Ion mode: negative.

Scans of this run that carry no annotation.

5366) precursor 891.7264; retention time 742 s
mz,intensity
96.9595,100
890.1205,19

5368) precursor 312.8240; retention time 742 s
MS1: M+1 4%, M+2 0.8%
mz,intensity
126.9046,100
255.2330,4

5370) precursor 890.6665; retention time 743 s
mz,intensity
96.9597,100

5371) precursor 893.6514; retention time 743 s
mz,intensity
96.9595,1
893.6585,100

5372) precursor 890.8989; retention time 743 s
mz,intensity
96.9597,2
890.9019,100

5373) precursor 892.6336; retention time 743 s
mz,intensity
96.9598,100
891.1266,33

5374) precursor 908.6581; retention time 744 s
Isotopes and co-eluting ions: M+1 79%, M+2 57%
mz,intensity
907.6406,3
908.5007,1
908.6653,100
908.7373,11
908.8400,22
909.0584,2
909.1240,1

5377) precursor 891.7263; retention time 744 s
mz,intensity
96.9598,100

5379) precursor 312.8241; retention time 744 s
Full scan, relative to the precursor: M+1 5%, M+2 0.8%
mz,intensity
126.9046,100

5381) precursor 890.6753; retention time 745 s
mz,intensity
96.9598,1
890.6854,100

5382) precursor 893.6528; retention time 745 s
mz,intensity
96.9597,1
893.6450,100

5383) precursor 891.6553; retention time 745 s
mz,intensity
96.9597,100

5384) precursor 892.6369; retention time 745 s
mz,intensity
96.9597,100

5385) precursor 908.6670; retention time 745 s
mz,intensity
907.6424,4
908.2590,1
908.3581,1
908.4646,1
908.5259,1
908.6715,100
908.7375,16
908.8415,33
909.0587,3
909.1247,2

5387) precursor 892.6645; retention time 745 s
mz,intensity
96.9597,100

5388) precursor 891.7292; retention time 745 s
mz,intensity
96.9597,100

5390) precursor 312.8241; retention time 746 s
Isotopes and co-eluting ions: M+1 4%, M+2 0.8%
mz,intensity
126.9047,100
255.2341,4
271.0525,4

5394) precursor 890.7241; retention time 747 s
mz,intensity
96.9596,100

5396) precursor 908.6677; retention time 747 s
mz,intensity
907.6420,4
908.4597,1
908.5341,1
908.6712,100
908.7368,17
908.8421,34
909.0587,3
909.1251,2

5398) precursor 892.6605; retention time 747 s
mz,intensity
96.9597,1
836.6626,1
892.6605,100

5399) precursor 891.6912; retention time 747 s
mz,intensity
96.9595,100

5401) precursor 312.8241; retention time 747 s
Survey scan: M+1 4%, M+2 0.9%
mz,intensity
126.9047,100
255.2335,5
271.0521,3

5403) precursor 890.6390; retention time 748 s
mz,intensity
96.9601,1
798.6472,1
890.6345,100

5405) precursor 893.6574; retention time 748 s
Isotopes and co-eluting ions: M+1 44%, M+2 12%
mz,intensity
96.9598,1
836.6640,1
893.6578,100

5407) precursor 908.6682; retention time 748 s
mz,intensity
907.6415,4
908.3884,1
908.4535,1
908.5283,2
908.6710,100
908.7371,16
908.8410,34
909.0581,2
909.1239,2

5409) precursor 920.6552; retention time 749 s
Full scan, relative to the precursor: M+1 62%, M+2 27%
mz,intensity
919.6248,5
919.6732,1
920.6535,100
920.8102,2
920.9891,1
921.0542,1

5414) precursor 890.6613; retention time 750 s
mz,intensity
96.9596,1
798.6469,1
890.6620,100

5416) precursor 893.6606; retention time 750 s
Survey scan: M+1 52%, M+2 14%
mz,intensity
96.9594,1
836.6644,1
893.6597,100

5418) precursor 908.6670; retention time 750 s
mz,intensity
96.9599,1
908.6721,100

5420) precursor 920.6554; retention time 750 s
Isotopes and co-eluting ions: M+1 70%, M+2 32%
mz,intensity
919.6251,9
920.4420,1
920.5023,1
920.6457,100
920.7788,7
920.9525,2
921.0586,2
921.1267,1
